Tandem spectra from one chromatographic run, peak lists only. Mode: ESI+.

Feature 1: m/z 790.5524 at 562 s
| mass/charge | intensity |
| ---: | ---: |
| 190.1064 | 62 |
| 197.9786 | 61 |
| 226.9538 | 227 |
| 270.9801 | 61 |
| 406.8891 | 62 |
| 430.9109 | 89 |
| 469.9310 | 62 |
| 755.6364 | 68 |
| 756.5265 | 1000 |
| 757.0285 | 534 |
| 757.5286 | 521 |
| 758.0359 | 320 |
| 787.2334 | 62 |
| 787.5766 | 94 |
| 787.8752 | 62 |
| 788.0873 | 64 |
| 788.4938 | 74 |
| 788.5784 | 137 |

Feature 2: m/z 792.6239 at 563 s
| mass/charge | intensity |
| ---: | ---: |
| 111.0418 | 79 |
| 129.9869 | 98 |
| 158.9629 | 116 |
| 226.9467 | 93 |
| 339.1915 | 67 |
| 482.3284 | 82 |
| 485.2794 | 89 |
| 510.2949 | 68 |
| 511.2843 | 72 |
| 756.1719 | 69 |
| 756.5260 | 1000 |
| 757.0290 | 749 |
| 757.4575 | 123 |
| 757.5305 | 471 |
| 758.0326 | 245 |
| 758.5370 | 149 |
| 762.0773 | 71 |
| 789.5687 | 109 |

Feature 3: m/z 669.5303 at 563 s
| mass/charge | intensity |
| ---: | ---: |
| 148.0601 | 222 |
| 158.9646 | 331 |
| 159.1164 | 255 |
| 226.9520 | 285 |
| 239.1266 | 310 |
| 265.9605 | 707 |
| 333.1754 | 314 |
| 338.3021 | 226 |
| 359.2117 | 251 |
| 385.2318 | 331 |
| 386.2294 | 251 |
| 430.9287 | 259 |
| 572.1614 | 234 |
| 666.7951 | 431 |
| 667.1280 | 1000 |
| 667.4582 | 435 |
| 667.5592 | 372 |
| 667.7997 | 552 |

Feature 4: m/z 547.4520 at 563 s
| mass/charge | intensity |
| ---: | ---: |
| 72.9142 | 96 |
| 123.1199 | 131 |
| 140.0461 | 102 |
| 164.9433 | 140 |
| 205.0981 | 87 |
| 242.0031 | 116 |
| 242.1892 | 90 |
| 247.0973 | 131 |
| 263.1612 | 1000 |
| 264.1201 | 116 |
| 264.1642 | 401 |
| 298.3433 | 241 |
| 365.1381 | 116 |
| 386.7551 | 96 |
| 444.4159 | 105 |
| 457.1537 | 102 |
| 534.5841 | 151 |
| 545.3619 | 125 |

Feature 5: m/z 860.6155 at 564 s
| mass/charge | intensity |
| ---: | ---: |
| 160.9958 | 137 |
| 226.9237 | 123 |
| 226.9503 | 225 |
| 265.1553 | 119 |
| 294.9457 | 117 |
| 317.1371 | 119 |
| 354.8904 | 115 |
| 419.2480 | 167 |
| 554.4066 | 123 |
| 560.3220 | 140 |
| 713.5100 | 133 |
| 719.1667 | 133 |
| 757.0341 | 142 |
| 792.5953 | 1000 |
| 793.6003 | 304 |
| 794.6045 | 119 |
| 857.6590 | 448 |
| 858.6646 | 342 |

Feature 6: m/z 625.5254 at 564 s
| mass/charge | intensity |
| ---: | ---: |
| 111.0502 | 539 |
| 177.0382 | 595 |
| 197.1149 | 528 |
| 217.0726 | 528 |
| 226.9522 | 753 |
| 238.1459 | 640 |
| 264.1785 | 1000 |
| 317.1689 | 910 |
| 338.3387 | 539 |
| 340.3569 | 842 |
| 341.1868 | 528 |
| 358.3627 | 528 |
| 373.2614 | 528 |
| 375.2581 | 595 |
| 430.9246 | 562 |
| 621.3712 | 730 |
| 622.5032 | 753 |
| 623.4603 | 595 |

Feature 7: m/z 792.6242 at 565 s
| mass/charge | intensity |
| ---: | ---: |
| 128.1098 | 58 |
| 129.9825 | 53 |
| 205.1037 | 55 |
| 226.9551 | 101 |
| 267.1211 | 53 |
| 385.2290 | 66 |
| 482.3083 | 88 |
| 485.3109 | 76 |
| 513.3669 | 53 |
| 602.3985 | 63 |
| 756.5261 | 1000 |
| 757.0301 | 754 |
| 757.5334 | 446 |
| 758.0334 | 198 |
| 764.3906 | 56 |
| 789.5840 | 93 |
| 790.0153 | 75 |
| 791.0575 | 57 |

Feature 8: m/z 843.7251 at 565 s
| mass/charge | intensity |
| ---: | ---: |
| 129.9823 | 201 |
| 158.9632 | 315 |
| 159.9703 | 146 |
| 167.1314 | 144 |
| 192.1103 | 144 |
| 226.9525 | 208 |
| 417.2357 | 221 |
| 433.3477 | 1000 |
| 434.3459 | 274 |
| 451.3566 | 203 |
| 531.3273 | 160 |
| 559.3287 | 176 |
| 561.3331 | 217 |
| 757.0327 | 260 |
| 757.0819 | 185 |
| 839.6469 | 201 |
| 840.6592 | 719 |
| 841.6292 | 470 |

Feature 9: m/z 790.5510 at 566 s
| mass/charge | intensity |
| ---: | ---: |
| 162.0216 | 54 |
| 226.9533 | 157 |
| 362.9244 | 129 |
| 430.9190 | 61 |
| 465.3058 | 52 |
| 566.9152 | 67 |
| 695.7927 | 52 |
| 753.5609 | 54 |
| 756.5267 | 1000 |
| 756.6018 | 89 |
| 756.7789 | 56 |
| 757.0309 | 708 |
| 757.5300 | 391 |
| 758.0334 | 197 |
| 758.5163 | 120 |
| 759.0389 | 77 |
| 787.5845 | 86 |
| 788.0413 | 68 |

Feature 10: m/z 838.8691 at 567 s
| mass/charge | intensity |
| ---: | ---: |
| 158.9621 | 214 |
| 188.9016 | 214 |
| 226.9505 | 1000 |
| 265.9632 | 184 |
| 362.9240 | 929 |
| 365.7116 | 184 |
| 430.9112 | 926 |
| 433.3453 | 267 |
| 551.3441 | 187 |
| 564.9863 | 172 |
| 566.8814 | 318 |
| 634.8740 | 217 |
| 756.5333 | 341 |
| 757.5255 | 252 |
| 832.0480 | 172 |
| 835.6309 | 187 |
| 836.0372 | 205 |
| 836.5995 | 223 |

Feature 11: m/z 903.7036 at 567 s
| mass/charge | intensity |
| ---: | ---: |
| 158.9627 | 225 |
| 159.9658 | 125 |
| 226.9514 | 1000 |
| 294.9490 | 178 |
| 321.1689 | 104 |
| 362.9218 | 465 |
| 420.8899 | 106 |
| 430.9079 | 282 |
| 568.8736 | 108 |
| 615.4166 | 140 |
| 819.0209 | 106 |
| 872.6105 | 185 |
| 873.1147 | 265 |
| 873.6179 | 121 |
| 899.2916 | 113 |
| 900.6332 | 125 |
| 901.6053 | 136 |
| 901.6600 | 123 |

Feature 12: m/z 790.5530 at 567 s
| mass/charge | intensity |
| ---: | ---: |
| 158.9595 | 55 |
| 226.9531 | 140 |
| 265.9646 | 56 |
| 401.9320 | 70 |
| 430.9097 | 84 |
| 537.9175 | 67 |
| 754.7773 | 55 |
| 756.5264 | 920 |
| 757.0278 | 1000 |
| 757.5290 | 608 |
| 758.0333 | 253 |
| 758.0905 | 55 |
| 758.5365 | 61 |
| 760.7001 | 58 |
| 787.1829 | 52 |
| 787.2267 | 56 |
| 787.5923 | 95 |
| 788.5525 | 70 |

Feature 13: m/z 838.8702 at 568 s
| mass/charge | intensity |
| ---: | ---: |
| 226.9518 | 1000 |
| 227.9531 | 166 |
| 265.9614 | 129 |
| 283.1702 | 125 |
| 362.9240 | 523 |
| 363.9227 | 146 |
| 430.9126 | 760 |
| 498.9014 | 238 |
| 499.3840 | 214 |
| 566.8856 | 216 |
| 634.8693 | 119 |
| 702.8511 | 263 |
| 703.5042 | 125 |
| 757.0165 | 133 |
| 773.5468 | 115 |
| 834.5739 | 232 |
| 835.6130 | 115 |
| 836.5790 | 180 |

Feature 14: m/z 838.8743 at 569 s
| mass/charge | intensity |
| ---: | ---: |
| 158.9649 | 318 |
| 226.9513 | 1000 |
| 226.9936 | 179 |
| 265.9622 | 185 |
| 294.9375 | 231 |
| 362.9253 | 625 |
| 363.9230 | 188 |
| 401.9241 | 205 |
| 430.9140 | 977 |
| 431.9199 | 199 |
| 498.8925 | 295 |
| 566.8874 | 789 |
| 567.9051 | 246 |
| 702.8504 | 228 |
| 757.0369 | 315 |
| 758.0265 | 185 |
| 810.7791 | 191 |
| 835.4653 | 194 |

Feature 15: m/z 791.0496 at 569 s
| mass/charge | intensity |
| ---: | ---: |
| 148.1229 | 64 |
| 158.9641 | 139 |
| 184.1031 | 61 |
| 226.9497 | 151 |
| 265.9644 | 90 |
| 411.0310 | 71 |
| 563.4186 | 58 |
| 754.2684 | 68 |
| 756.4341 | 72 |
| 756.5286 | 1000 |
| 756.6245 | 80 |
| 757.0284 | 463 |
| 757.3816 | 91 |
| 757.5316 | 468 |
| 757.6222 | 86 |
| 758.0338 | 226 |
| 788.5648 | 71 |
| 788.6025 | 73 |

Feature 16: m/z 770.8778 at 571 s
| mass/charge | intensity |
| ---: | ---: |
| 158.9650 | 149 |
| 226.9510 | 1000 |
| 262.2603 | 117 |
| 265.9690 | 127 |
| 294.9387 | 133 |
| 309.8311 | 81 |
| 362.9229 | 386 |
| 401.9359 | 91 |
| 430.9114 | 524 |
| 432.9190 | 98 |
| 498.8975 | 314 |
| 566.8940 | 245 |
| 572.5394 | 83 |
| 590.5416 | 131 |
| 634.8850 | 88 |
| 736.4963 | 84 |
| 752.6141 | 186 |
| 768.6348 | 88 |

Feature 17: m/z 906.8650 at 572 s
| mass/charge | intensity |
| ---: | ---: |
| 158.9641 | 143 |
| 226.9506 | 893 |
| 285.0023 | 123 |
| 294.9343 | 340 |
| 362.9251 | 571 |
| 430.9124 | 1000 |
| 431.9042 | 205 |
| 498.8944 | 286 |
| 500.8984 | 139 |
| 566.8940 | 340 |
| 567.8739 | 109 |
| 605.8932 | 111 |
| 634.8723 | 155 |
| 702.8594 | 356 |
| 703.8648 | 117 |
| 770.8450 | 259 |
| 872.6106 | 203 |
| 873.1193 | 113 |

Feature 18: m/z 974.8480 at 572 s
| mass/charge | intensity |
| ---: | ---: |
| 158.9628 | 359 |
| 159.9778 | 65 |
| 162.2115 | 67 |
| 204.0596 | 61 |
| 226.9514 | 1000 |
| 249.1518 | 74 |
| 261.1388 | 67 |
| 265.9592 | 81 |
| 294.9390 | 124 |
| 362.9244 | 292 |
| 365.1376 | 70 |
| 430.9175 | 363 |
| 469.9286 | 67 |
| 498.8974 | 168 |
| 566.8905 | 85 |
| 634.8956 | 133 |
| 702.8581 | 73 |
| 971.7115 | 97 |

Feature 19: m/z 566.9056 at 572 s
| mass/charge | intensity |
| ---: | ---: |
| 48.0396 | 93 |
| 90.9773 | 78 |
| 115.9650 | 87 |
| 132.9900 | 85 |
| 148.9371 | 85 |
| 158.9645 | 425 |
| 159.9828 | 83 |
| 168.0993 | 66 |
| 226.9521 | 1000 |
| 282.2816 | 95 |
| 294.9363 | 101 |
| 295.0648 | 101 |
| 300.2902 | 101 |
| 301.2110 | 83 |
| 310.3317 | 103 |
| 328.1703 | 95 |
| 499.3883 | 74 |
| 564.3767 | 89 |

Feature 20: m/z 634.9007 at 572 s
| mass/charge | intensity |
| ---: | ---: |
| 89.1102 | 95 |
| 130.0051 | 85 |
| 154.0574 | 93 |
| 157.1083 | 92 |
| 158.8253 | 95 |
| 158.9652 | 317 |
| 162.9432 | 97 |
| 215.7792 | 88 |
| 216.9141 | 85 |
| 226.9525 | 1000 |
| 227.9559 | 106 |
| 265.9651 | 90 |
| 276.0377 | 97 |
| 322.0997 | 92 |
| 362.9314 | 140 |
| 498.9129 | 100 |
| 589.3986 | 86 |
| 601.4418 | 97 |

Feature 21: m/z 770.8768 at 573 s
| mass/charge | intensity |
| ---: | ---: |
| 90.9740 | 66 |
| 158.9631 | 247 |
| 159.9710 | 90 |
| 226.9509 | 1000 |
| 227.9599 | 78 |
| 252.8822 | 42 |
| 262.2559 | 114 |
| 294.9422 | 82 |
| 315.1850 | 42 |
| 346.1078 | 45 |
| 362.9282 | 147 |
| 411.2404 | 44 |
| 430.9106 | 96 |
| 432.9244 | 53 |
| 433.2265 | 46 |
| 499.3745 | 42 |
| 635.4550 | 46 |
| 726.9999 | 48 |

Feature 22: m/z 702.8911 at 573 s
| mass/charge | intensity |
| ---: | ---: |
| 90.9785 | 112 |
| 148.1446 | 84 |
| 158.9232 | 81 |
| 158.9648 | 829 |
| 177.0936 | 90 |
| 226.9518 | 1000 |
| 227.9594 | 145 |
| 228.9535 | 83 |
| 270.2437 | 103 |
| 362.9304 | 329 |
| 408.1291 | 95 |
| 430.9123 | 264 |
| 431.9402 | 95 |
| 566.6563 | 83 |
| 616.4827 | 83 |
| 652.7535 | 98 |
| 671.9915 | 79 |
| 700.6642 | 90 |

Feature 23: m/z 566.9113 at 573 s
| mass/charge | intensity |
| ---: | ---: |
| 104.1205 | 83 |
| 127.0899 | 87 |
| 129.9877 | 89 |
| 158.9616 | 542 |
| 158.9909 | 86 |
| 161.0208 | 71 |
| 162.9088 | 75 |
| 226.9519 | 1000 |
| 226.9984 | 86 |
| 227.9542 | 121 |
| 228.9630 | 71 |
| 230.9298 | 91 |
| 239.9720 | 77 |
| 311.3205 | 75 |
| 320.8661 | 81 |
| 362.9636 | 72 |
| 430.9136 | 83 |
| 565.2181 | 78 |

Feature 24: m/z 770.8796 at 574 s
| mass/charge | intensity |
| ---: | ---: |
| 158.9625 | 62 |
| 226.9515 | 1000 |
| 265.9606 | 43 |
| 294.9392 | 98 |
| 352.9004 | 40 |
| 362.9265 | 308 |
| 363.9243 | 52 |
| 367.9365 | 37 |
| 430.9130 | 427 |
| 430.9723 | 59 |
| 431.9187 | 52 |
| 498.8976 | 167 |
| 566.8854 | 110 |
| 634.8840 | 72 |
| 726.5184 | 38 |
| 733.3012 | 61 |
| 752.5969 | 47 |
| 768.5377 | 39 |

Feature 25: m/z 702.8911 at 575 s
| mass/charge | intensity |
| ---: | ---: |
| 133.9345 | 65 |
| 158.9639 | 698 |
| 184.8866 | 66 |
| 187.8102 | 85 |
| 216.9271 | 68 |
| 226.9516 | 1000 |
| 227.9557 | 72 |
| 230.9254 | 81 |
| 252.8699 | 60 |
| 294.9324 | 157 |
| 299.1924 | 67 |
| 362.9260 | 209 |
| 366.9111 | 61 |
| 370.9637 | 58 |
| 401.2425 | 58 |
| 430.9081 | 65 |
| 591.0903 | 60 |
| 635.4696 | 83 |

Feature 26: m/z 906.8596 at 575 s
| mass/charge | intensity |
| ---: | ---: |
| 90.9784 | 58 |
| 130.0484 | 45 |
| 158.9649 | 431 |
| 173.1361 | 49 |
| 191.0398 | 49 |
| 226.9521 | 1000 |
| 227.9570 | 125 |
| 291.1570 | 94 |
| 294.9400 | 101 |
| 362.9239 | 230 |
| 363.9373 | 61 |
| 385.2120 | 45 |
| 430.9129 | 380 |
| 431.9128 | 48 |
| 498.9107 | 57 |
| 499.9226 | 76 |
| 566.8732 | 53 |
| 873.6215 | 49 |

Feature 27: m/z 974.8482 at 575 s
| mass/charge | intensity |
| ---: | ---: |
| 90.9763 | 64 |
| 158.9646 | 284 |
| 159.9705 | 44 |
| 202.2262 | 48 |
| 216.9145 | 51 |
| 226.9516 | 1000 |
| 227.9590 | 61 |
| 265.9586 | 49 |
| 269.1142 | 46 |
| 286.9940 | 50 |
| 294.9411 | 179 |
| 362.9264 | 294 |
| 363.9292 | 56 |
| 430.9139 | 268 |
| 431.9174 | 49 |
| 498.8937 | 64 |
| 566.8995 | 76 |
| 971.6913 | 45 |

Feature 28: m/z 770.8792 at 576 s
| mass/charge | intensity |
| ---: | ---: |
| 90.9740 | 71 |
| 95.0906 | 34 |
| 140.9560 | 31 |
| 158.9648 | 689 |
| 221.9694 | 33 |
| 226.9517 | 1000 |
| 227.9551 | 100 |
| 228.9600 | 49 |
| 262.2565 | 52 |
| 362.9279 | 271 |
| 363.9422 | 48 |
| 430.9112 | 146 |
| 444.2148 | 33 |
| 498.8983 | 37 |
| 565.1283 | 50 |
| 636.9587 | 42 |
| 673.9836 | 31 |
| 748.1603 | 32 |

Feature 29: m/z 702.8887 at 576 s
| mass/charge | intensity |
| ---: | ---: |
| 158.9648 | 337 |
| 160.9682 | 32 |
| 204.0770 | 30 |
| 216.9320 | 33 |
| 226.9028 | 32 |
| 226.9522 | 1000 |
| 227.0136 | 34 |
| 227.9494 | 34 |
| 294.9328 | 66 |
| 362.9278 | 270 |
| 430.9148 | 92 |
| 435.2451 | 35 |
| 489.4140 | 32 |
| 507.2903 | 31 |
| 554.4020 | 40 |
| 565.1253 | 33 |
| 603.9229 | 35 |
| 660.0966 | 34 |

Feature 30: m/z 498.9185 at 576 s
| mass/charge | intensity |
| ---: | ---: |
| 65.0761 | 99 |
| 80.9489 | 153 |
| 90.9761 | 329 |
| 92.0685 | 82 |
| 155.1109 | 125 |
| 156.9541 | 94 |
| 158.9648 | 1000 |
| 160.9740 | 129 |
| 161.0564 | 85 |
| 184.8893 | 96 |
| 226.9523 | 917 |
| 230.9224 | 179 |
| 232.9393 | 125 |
| 298.9132 | 181 |
| 301.2080 | 111 |
| 362.9262 | 101 |
| 458.0343 | 89 |
| 461.1550 | 89 |

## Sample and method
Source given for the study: LapTop
Mass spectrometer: maXis
Study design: 47 runs from 96-well plate positions, measured on a maXis instrument.
Dataset: LapTop v2
